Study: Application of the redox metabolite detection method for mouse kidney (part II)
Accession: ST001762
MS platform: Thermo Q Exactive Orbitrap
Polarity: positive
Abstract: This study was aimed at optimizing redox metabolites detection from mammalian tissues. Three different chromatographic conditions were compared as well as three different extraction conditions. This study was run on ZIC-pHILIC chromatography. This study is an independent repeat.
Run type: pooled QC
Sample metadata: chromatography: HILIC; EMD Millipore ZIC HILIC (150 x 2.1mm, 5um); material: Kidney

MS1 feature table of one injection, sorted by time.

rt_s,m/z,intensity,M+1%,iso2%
639,283.019,1.8e5,-,-
639,263.123,1.6e5,-,-
639,243.026,1.6e5,-,-
639,176.961,1.4e5,-,-
639,321.952,1.3e5,-,-
639,521.878,9.8e4,-,-
639,434.142,9.5e4,-,-
639,177.957,8.3e4,-,-
639,136.931,8.0e4,-,-
639,381.944,7.8e4,-,-
639,473.904,7.8e4,-,-
639,275.934,7.6e4,-,-
639,218.984,7.5e4,-,-
639,423.900,7.4e4,-,-
639,336.056,7.4e4,-,-
639,403.926,7.3e4,-,-
639,495.886,7.1e4,-,-
639,347.948,6.6e4,-,-
639,203.006,6.1e4,-,-
639,305.109,5.5e4,-,-
639,212.032,5.5e4,-,-
639,299.970,5.4e4,-,-
639,109.028,5.0e4,-,-
639,325.062,4.8e4,-,-
639,338.341,4.8e4,-,-
639,457.926,4.6e4,-,-
639,489.398,4.6e4,-,-
639,109.101,4.2e4,-,-
639,121.966,4.2e4,-,-
639,424.038,4.1e4,-,-
639,294.227,4.0e4,-,-
639,254.175,4.0e4,-,-
641,339.264,3.3e5,-,-
641,262.906,1.9e5,-,-
641,335.073,1.7e5,-,-
641,240.925,9.3e4,-,-
641,263.052,7.7e4,-,-
641,354.866,7.0e4,-,-
641,452.843,6.9e4,-,-
641,229.199,5.4e4,-,-
641,303.118,5.0e4,-,-
641,136.105,4.8e4,-,-
641,198.112,4.8e4,-,-
641,225.071,4.7e4,-,-
641,153.091,4.6e4,-,-
641,250.188,4.3e4,-,-
641,197.154,4.2e4,-,-
641,179.990,4.0e4,-,-
641,267.133,3.5e4,-,-
644,380.858,1.3e5,-,-
644,300.891,1.1e5,-,-
644,430.862,7.2e4,-,-
644,208.191,6.4e4,-,-
644,132.102,4.8e4,-,-
644,414.884,4.8e4,-,-
644,332.885,4.4e4,-,-
644,156.138,4.3e4,-,-
644,379.084,4.2e4,-,-
646,268.102,4.0e5,10,-
646,631.149,3.4e5,25,-
646,333.176,1.3e5,-,-
646,653.132,9.5e4,-,-
646,338.976,7.4e4,-,-
646,300.038,6.5e4,-,-
646,189.123,6.3e4,-,-
646,297.144,6.1e4,-,-
646,285.200,6.0e4,-,-
646,887.126,5.3e4,-,-
646,158.922,5.1e4,-,-
646,333.334,5.0e4,-,-
646,172.097,4.9e4,-,-
646,330.079,4.9e4,-,-
646,436.953,4.7e4,-,-
646,230.096,4.0e4,-,-
646,436.866,3.9e4,-,-
648,223.074,3.9e5,-,-
648,226.128,3.7e5,-,-
648,383.229,2.8e5,21,-
648,522.203,1.3e5,-,-
648,414.971,1.1e5,-,-
648,312.116,9.1e4,-,-
648,464.912,9.1e4,-,-
648,512.948,7.8e4,-,-
648,316.994,7.6e4,-,-
648,394.012,5.9e4,-,-
648,371.315,5.4e4,-,-
648,703.574,5.3e4,-,-
648,250.092,5.3e4,-,-
648,212.164,4.7e4,-,-
648,349.073,4.4e4,-,-
648,82.014,4.2e4,-,-
648,178.035,4.1e4,-,-
648,191.111,3.7e4,-,-
650,260.160,3.6e5,-,-
650,274.176,3.5e5,-,-
650,527.158,1.9e5,-,-
650,273.036,1.7e5,-,-
650,311.164,1.3e5,-,-
650,372.952,1.3e5,-,-
650,348.140,1.2e5,-,-
650,289.175,1.0e5,-,-
650,339.139,8.1e4,-,-
650,442.930,7.9e4,-,-
650,254.087,7.4e4,-,-
650,386.992,6.7e4,-,-
650,398.994,6.3e4,-,-
650,237.028,6.3e4,-,-
650,118.061,6.2e4,-,-
650,134.045,6.0e4,-,-
650,380.241,5.5e4,-,-
650,734.569,5.2e4,-,-
650,301.016,5.0e4,-,-
650,304.186,4.8e4,-,-
650,230.027,4.8e4,-,-
650,177.091,4.5e4,-,-
650,308.090,4.4e4,-,-
650,120.065,4.3e4,-,-
650,253.179,3.8e4,-,-
650,309.015,3.8e4,-,-
650,421.321,3.6e4,-,-
652,324.059,4.1e5,-,-
652,233.149,2.7e5,-,-
652,226.055,2.6e5,-,-
652,561.193,2.4e5,29,-
652,411.114,2.0e5,-,-
652,300.074,2.0e5,-,-
652,219.005,2.0e5,-,-
652,275.171,2.0e5,-,-
652,260.044,2.0e5,-,-
652,313.029,1.9e5,-,-
652,237.015,1.8e5,-,-
652,377.112,1.3e5,-,-
652,346.041,1.3e5,-,-
652,453.198,1.3e5,-,-
652,307.026,1.1e5,-,-
652,279.071,9.7e4,-,-
652,308.127,9.2e4,-,-
652,333.086,8.8e4,-,-
652,244.066,8.6e4,-,-
652,948.213,8.3e4,-,-
652,259.010,7.9e4,-,-
652,302.070,7.5e4,-,-
652,235.128,5.5e4,-,-
652,277.179,5.3e4,-,-
652,244.190,5.0e4,-,-
652,112.050,5.0e4,-,-
652,509.038,5.0e4,-,-
652,374.063,4.8e4,-,-
652,149.064,4.0e4,-,-
652,230.175,3.7e4,-,-
654,246.985,3.5e5,-,-
654,557.122,2.4e5,21,-
654,244.079,1.5e5,-,-
654,469.050,1.3e5,-,-
654,411.074,1.0e5,-,-
654,427.039,8.6e4,-,-
654,399.081,8.0e4,-,-
654,746.217,6.6e4,-,-
654,365.082,6.2e4,-,-
654,100.076,5.8e4,-,-
654,192.167,5.3e4,-,-
654,257.153,5.0e4,-,-
654,476.980,4.1e4,-,-
654,574.957,4.1e4,-,-
654,170.129,3.9e4,-,-
654,101.060,3.5e4,-,-
657,219.026,2.6e5,-,-
657,257.124,1.5e5,-,-
657,400.146,1.1e5,-,-
657,281.029,8.9e4,-,-
657,273.144,8.3e4,-,-
657,144.065,8.2e4,-,-
657,525.017,7.4e4,-,-
657,449.021,5.9e4,-,-
657,323.011,5.8e4,-,-
657,436.933,5.4e4,-,-
657,315.095,4.9e4,-,-
657,211.169,4.6e4,-,-
659,258.144,3.4e5,10,-
659,508.003,3.2e5,-,-
659,422.036,3.2e5,-,-
659,253.118,2.9e5,12,-
659,562.155,1.2e5,-,-
659,368.121,1.2e5,-,-
659,246.144,1.2e5,-,-
659,654.061,1.1e5,-,-
659,482.997,1.0e5,-,-
659,529.971,9.9e4,-,-
659,268.966,9.5e4,-,-
659,274.975,9.4e4,-,-
659,948.716,9.1e4,-,-
659,261.144,6.5e4,-,-
659,746.385,6.3e4,-,-
659,205.086,6.1e4,-,-
659,330.166,4.1e4,-,-
659,174.992,4.1e4,-,-
659,216.018,4.0e4,-,-
661,589.045,3.5e5,17,-
661,181.008,1.9e5,-,-
661,424.041,1.3e5,-,-
661,152.071,8.7e4,-,-
661,130.086,8.1e4,-,-
661,304.161,6.9e4,-,-
661,304.175,5.5e4,-,-
661,123.117,4.5e4,-,-
663,506.099,1.5e5,-,-
663,611.026,1.3e5,-,-
663,395.025,9.6e4,-,-
663,261.180,6.6e4,-,-
663,426.991,5.8e4,-,-
663,234.185,5.7e4,-,-
663,218.984,5.2e4,-,-
663,191.066,4.8e4,-,-
663,357.283,4.0e4,-,-
663,230.175,3.7e4,-,-
663,611.184,3.4e4,-,-
665,116.071,6.8e4,-,-
665,115.123,5.8e4,-,-
665,271.140,5.7e4,-,-
665,483.182,5.1e4,-,-
665,416.373,4.9e4,-,-
665,226.097,4.8e4,-,-
665,165.087,4.6e4,-,-
665,177.148,3.8e4,-,-
665,97.029,3.6e4,-,-
665,237.108,3.6e4,-,-
665,182.190,3.5e4,-,-
668,405.161,1.7e5,-,-
668,288.155,1.2e5,-,-
668,90.091,7.4e4,-,-
668,538.084,6.4e4,-,-
668,402.022,6.3e4,-,-
668,73.065,5.9e4,-,-
668,616.051,5.9e4,-,-
668,309.984,4.7e4,-,-
668,225.196,4.7e4,-,-
668,141.051,4.4e4,-,-
668,160.120,4.2e4,-,-
668,293.171,4.0e4,-,-
668,212.164,4.0e4,-,-
668,142.123,3.9e4,-,-
668,191.111,3.7e4,-,-
670,403.171,2.5e5,-,-
670,402.077,1.3e5,-,-
670,104.101,1.2e5,-,-
670,506.007,1.1e5,-,-
670,290.145,1.1e5,-,-
670,347.167,9.5e4,-,-
670,307.149,8.7e4,-,-
670,257.153,5.0e4,-,-
670,177.091,4.2e4,-,-
670,125.096,3.9e4,-,-
672,152.056,2.7e5,-,-
672,334.124,1.8e5,-,-
672,408.029,1.6e5,-,-
672,305.181,1.5e5,-,-
672,247.166,1.0e5,-,-
672,464.024,8.4e4,-,-
672,442.043,6.2e4,-,-
674,766.065,1.7e5,-,-
674,348.140,1.3e5,-,-
674,234.144,8.4e4,-,-
674,443.039,6.6e4,-,-
674,467.043,6.2e4,-,-
674,243.026,6.0e4,-,-
674,746.552,5.2e4,-,-
674,232.169,5.1e4,-,-
674,156.138,4.0e4,-,-
674,180.159,3.9e4,-,-
676,205.155,4.1e5,-,-
676,283.019,1.3e5,-,-
676,279.108,8.5e4,-,-
676,278.063,8.4e4,-,-
676,82.014,6.9e4,-,-
676,399.224,6.8e4,-,-
676,206.122,5.1e4,-,-
676,104.095,5.0e4,-,-
678,165.087,4.1e5,-,-
678,234.077,3.8e5,-,-
678,137.046,3.3e5,-,-
678,230.096,3.2e5,-,-
678,250.051,3.2e5,-,-
678,261.037,1.6e5,-,-
678,104.078,1.4e5,-,-
678,261.155,1.2e5,-,-
678,104.113,1.1e5,-,-
678,175.119,9.8e4,-,-
678,104.116,7.0e4,-,-
678,104.119,6.9e4,-,-
678,140.995,5.8e4,-,-
678,115.075,5.6e4,-,-
678,257.089,4.9e4,-,-
678,127.039,4.7e4,-,-
678,100.039,4.5e4,-,-
681,483.015,3.9e5,12,46
681,187.000,2.0e5,-,-
681,471.059,1.6e5,-,-
681,315.058,1.3e5,-,-
681,320.109,1.2e5,-,-
681,465.052,1.2e5,-,-
681,321.066,9.6e4,-,-
681,227.100,7.2e4,-,-
681,208.982,5.7e4,-,-
681,211.169,5.4e4,-,-
681,84.044,5.4e4,-,-
681,230.964,5.0e4,-,-
681,230.140,4.4e4,-,-
683,105.104,2.7e5,-,-
683,370.074,1.5e5,-,-
683,182.084,1.4e5,-,-
683,385.208,1.1e5,-,-
683,252.159,9.1e4,-,-
683,353.121,7.0e4,-,-
683,117.091,5.6e4,-,-
683,268.190,4.9e4,-,-
683,504.997,4.6e4,-,-
683,89.060,4.5e4,-,-
683,178.123,4.4e4,-,-
683,294.206,3.4e4,-,-
685,104.112,3.1e5,-,-
685,104.135,1.8e5,-,-
685,485.141,1.6e5,-,-
685,105.113,1.5e5,-,-
685,385.015,1.3e5,-,-
685,321.051,9.3e4,-,-
685,148.114,8.6e4,-,-
685,135.080,8.0e4,-,-
685,203.223,7.4e4,-,-
685,172.097,6.6e4,-,-
685,186.912,5.5e4,-,-
685,415.043,5.1e4,-,-
685,545.460,4.7e4,-,-
685,203.007,4.6e4,-,-
685,154.086,4.5e4,-,-
685,168.138,4.2e4,-,-
685,191.111,4.0e4,-,-
687,287.038,3.1e5,-,-
687,145.097,2.4e5,-,-
687,128.071,1.5e5,-,-
687,72.081,1.5e5,-,-
687,281.030,1.1e5,-,-
687,114.066,1.1e5,-,-
687,507.123,1.0e5,-,-
687,343.033,1.0e5,-,-
687,309.020,9.9e4,-,-
687,322.047,7.9e4,-,-
687,263.087,7.3e4,-,-
687,204.123,6.2e4,-,-
687,176.924,5.6e4,-,-
687,360.362,5.0e4,-,-
687,306.070,5.0e4,-,-
687,226.159,4.5e4,-,-
687,101.060,4.2e4,-,-
687,464.144,3.9e4,-,-
687,102.091,3.8e4,-,-
687,160.120,3.8e4,-,-
687,294.227,3.8e4,-,-
689,233.124,1.7e5,-,-
689,198.905,8.3e4,-,-
689,406.997,6.4e4,-,-
689,378.998,5.7e4,-,-
689,303.003,5.2e4,-,-
689,136.105,4.9e4,-,-
689,261.242,4.9e4,-,-
689,306.093,4.9e4,-,-
689,250.188,4.9e4,-,-
689,324.985,4.7e4,-,-
689,400.979,4.6e4,-,-
689,204.087,4.6e4,-,-
689,179.064,4.3e4,-,-
689,217.950,4.1e4,-,-
689,417.238,3.7e4,-,-
691,89.107,2.1e5,-,-
691,192.050,1.8e5,-,-
691,164.930,1.7e5,-,-
691,333.084,1.7e5,-,-
691,292.114,1.4e5,-,-
691,634.112,8.4e4,-,-
691,177.958,5.8e4,-,-
691,355.066,5.7e4,-,-
691,332.109,5.3e4,-,-
691,152.057,3.7e4,-,-
694,355.019,8.2e4,-,-
694,405.127,7.0e4,-,-
694,305.145,5.5e4,-,-
694,198.112,4.4e4,-,-
694,98.984,4.0e4,-,-
696,191.103,1.3e5,-,-
696,287.135,1.0e5,-,-
696,104.135,6.2e4,-,-
696,416.373,4.6e4,-,-
696,74.060,3.9e4,-,-
696,333.334,3.5e4,-,-
696,187.144,3.4e4,-,-
698,265.111,2.5e5,-,-
698,262.139,1.6e5,-,-
698,290.146,1.2e5,-,-
698,232.169,5.1e4,-,-
698,123.117,4.4e4,-,-
698,150.931,4.1e4,-,-
